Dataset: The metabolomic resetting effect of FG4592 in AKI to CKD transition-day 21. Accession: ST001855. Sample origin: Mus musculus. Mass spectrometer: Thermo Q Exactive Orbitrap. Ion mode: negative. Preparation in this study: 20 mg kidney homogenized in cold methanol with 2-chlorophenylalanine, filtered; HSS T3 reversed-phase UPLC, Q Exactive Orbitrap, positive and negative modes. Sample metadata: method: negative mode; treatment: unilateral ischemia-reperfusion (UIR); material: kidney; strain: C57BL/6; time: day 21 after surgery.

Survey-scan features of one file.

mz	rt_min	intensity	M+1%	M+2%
117.018	9.40	2.9e5	-	-
135.893	9.40	2.5e5	-	-
218.986	9.40	4.0e4	-	-
176.010	9.40	2.9e4	-	-
313.931	9.40	2.6e4	-	-
112.984	9.41	6.8e5	-	-
116.070	9.41	6.2e5	-	-
239.129	9.41	6.9e4	-	-
381.196	9.41	3.3e4	-	-
134.046	9.42	5.8e5	-	-
372.196	9.42	6.1e4	-	-
195.138	9.42	2.9e4	-	-
268.065	9.43	4.1e4	-	-
275.097	9.44	3.5e4	-	-
135.893	9.45	2.8e5	-	-
204.102	9.45	3.6e4	-	-
440.163	9.45	3.4e4	-	-
150.000	9.45	3.2e4	-	-
467.182	9.45	2.6e4	-	-
264.093	9.46	2.8e4	-	-
125.899	9.46	3.5e4	-	-
447.203	9.46	2.5e4	-	-
383.211	9.47	6.6e4	-	-
342.102	9.47	3.1e4	-	-
160.934	9.47	2.7e4	-	-
397.227	9.48	3.8e4	-	-
583.360	9.48	2.5e4	-	-
232.924	9.49	3.1e4	-	-
237.113	9.50	6.1e4	-	-
244.155	9.50	4.0e4	-	-
613.234	9.50	3.9e4	-	-
385.271	9.50	2.5e4	-	-
112.984	9.51	7.0e5	-	-
134.046	9.51	6.0e5	-	-
117.018	9.52	3.4e5	4	-
135.893	9.52	2.7e5	-	-
183.004	9.52	1.7e5	-	-
366.196	9.52	9.5e4	-	-
207.138	9.52	3.7e4	-	-
217.029	9.52	2.7e4	-	-
227.991	9.52	2.7e4	-	-
155.034	9.52	2.6e4	-	-
142.923	9.53	1.1e5	-	-
255.880	9.53	2.6e4	-	-
150.040	9.54	2.8e4	-	-
238.913	9.55	2.9e4	-	-
211.133	9.55	2.7e4	-	-
247.963	9.56	2.8e4	-	-
187.133	9.57	7.4e4	-	-
380.158	9.57	5.2e4	-	-
121.943	9.57	2.5e4	-	-
241.073	9.59	2.6e5	18	-
236.096	9.59	1.9e5	13	-
211.046	9.59	2.6e4	-	-
353.034	9.60	2.8e5	16	-
353.234	9.60	3.5e4	-	-
221.081	9.60	1.3e5	-	-
177.902	9.60	1.2e5	-	-
294.982	9.60	5.9e4	-	-
432.224	9.60	5.7e4	-	-
370.232	9.61	9.7e4	-	-
455.139	9.61	9.2e4	24	-
405.206	9.61	3.1e4	-	-
182.093	9.61	2.5e4	-	-
377.070	9.62	5.6e5	19	-
230.986	9.62	1.2e5	-	-
125.899	9.62	2.7e4	-	-
134.046	9.63	5.6e5	-	-
169.086	9.63	4.3e4	-	-
150.041	9.63	2.7e4	-	-
369.229	9.64	4.4e5	-	-
448.307	9.65	3.4e4	-	-
208.097	9.65	2.7e4	-	-
170.832	9.65	2.6e4	-	-
125.899	9.66	3.2e4	-	-
116.034	9.67	2.5e5	-	-
366.196	9.67	4.8e4	-	-
150.000	9.68	2.6e4	-	-
274.881	9.69	2.5e4	-	-
180.972	9.70	3.8e4	-	-
94.028	9.70	2.5e4	-	-
275.096	9.71	4.4e5	11	-
209.154	9.71	1.1e5	-	-
273.883	9.71	5.3e4	-	-
397.260	9.71	4.3e4	-	-
176.010	9.71	3.0e4	-	-
253.145	9.72	2.8e5	18	-
314.198	9.72	3.7e4	-	-
125.899	9.72	3.3e4	-	-
164.071	9.73	7.2e5	-	-
116.070	9.73	7.1e5	-	-
122.023	9.73	4.5e5	-	-
136.998	9.73	2.6e5	9	-
495.224	9.73	7.9e4	31	-
319.177	9.73	7.0e4	-	-
583.361	9.73	4.8e4	-	-
464.302	9.73	4.4e4	-	-
134.046	9.74	6.0e5	-	-
100.924	9.74	3.3e4	-	-
303.084	9.74	3.2e4	-	-
181.061	9.74	2.8e4	-	-
112.984	9.75	7.2e5	-	-
150.888	9.75	9.1e4	-	-
238.145	9.75	7.1e4	-	-
504.225	9.75	3.5e4	-	-
136.998	9.76	2.5e5	9	-
606.245	9.76	2.3e5	65	-
226.144	9.77	4.1e4	-	-
275.187	9.77	2.8e4	-	-
134.046	9.79	5.9e5	-	-
122.023	9.79	5.2e5	-	-
124.039	9.79	3.6e5	-	-
195.069	9.79	5.2e4	-	-
383.244	9.79	2.8e4	-	-
295.104	9.79	2.9e4	-	-
149.034	9.82	3.6e4	-	-
329.191	9.83	3.2e5	13	-
605.237	9.83	7.8e4	68	-
116.070	9.84	6.4e5	-	-
125.899	9.84	4.0e4	-	-
171.830	9.84	3.2e4	-	-
267.161	9.84	2.9e4	-	-
158.081	9.86	4.6e5	-	-
135.893	9.86	3.5e5	-	-
273.114	9.86	5.5e4	-	-
430.073	9.86	3.6e4	-	-
241.144	9.86	3.5e4	-	-
150.040	9.86	2.7e4	-	-
182.988	9.86	2.6e4	-	-
176.046	9.86	2.5e4	-	-
154.013	9.86	2.5e4	-	-
134.046	9.86	6.0e5	-	-
151.025	9.86	2.7e5	-	-
510.235	9.86	2.1e5	27	-
410.146	9.86	2.0e5	28	-
447.076	9.86	1.9e5	23	-
347.150	9.86	1.1e5	-	-
474.063	9.86	8.2e4	-	-
167.836	9.86	6.2e4	-	-
169.833	9.86	5.5e4	-	-
247.134	9.86	2.6e4	-	-
124.050	9.86	2.6e4	-	-
195.077	9.86	2.5e4	-	-
137.023	9.88	3.1e5	-	-
347.011	9.88	4.0e4	-	-
109.039	9.88	3.1e4	-	-
343.995	9.88	2.9e4	-	-
136.998	9.90	2.8e5	-	-
223.028	9.90	8.4e4	-	-
177.091	9.90	3.7e4	-	-
325.202	9.90	3.4e4	-	-
152.070	9.90	2.8e4	-	-
131.034	9.90	2.6e5	-	-
381.196	9.90	5.2e4	-	-
241.039	9.90	5.0e4	-	-
127.002	9.91	2.7e4	-	-
284.097	9.92	4.7e5	19	-
380.212	9.92	8.8e4	-	-
404.105	9.92	3.0e4	-	-
150.000	9.92	2.6e4	-	-
440.233	9.92	2.5e4	-	-
329.234	9.94	1.9e5	-	-
118.028	9.94	2.8e4	-	-
125.899	9.94	2.8e4	-	-
249.023	9.95	3.7e4	-	-
294.982	9.95	3.0e4	-	-
458.222	9.95	2.6e4	-	-
397.227	9.96	1.3e5	24	-
330.237	9.96	4.1e4	-	-
230.986	9.96	3.9e4	-	-
378.196	9.96	3.4e4	-	-
85.028	9.97	2.7e4	-	-
182.093	9.97	2.6e4	-	-
116.070	9.98	6.8e5	-	-
117.018	9.98	3.1e5	-	-
449.208	9.98	4.1e4	-	-
386.212	9.99	3.4e5	20	-
273.171	9.99	2.8e4	-	-
471.116	10.00	8.8e4	-	-
408.243	10.00	3.4e4	-	-
559.206	10.00	3.0e4	-	-
366.196	10.01	4.1e4	-	-
275.187	10.01	3.4e4	-	-
319.176	10.02	5.0e4	-	-
152.001	10.02	3.7e4	-	-
257.176	10.02	3.1e4	-	-
196.061	10.02	2.6e4	-	-
155.070	10.03	3.9e4	-	-
533.225	10.03	3.6e4	-	-
168.066	10.03	3.3e4	-	-
134.046	10.03	6.1e5	-	-
212.057	10.03	3.8e4	-	-
116.070	10.04	6.8e5	-	-
194.082	10.04	2.9e4	-	-
150.000	10.04	2.8e4	-	-
102.955	10.05	5.6e4	-	-
199.133	10.05	4.7e4	-	-
144.914	10.05	2.5e4	-	-
134.046	10.06	6.2e5	-	-
476.145	10.06	2.5e4	-	-
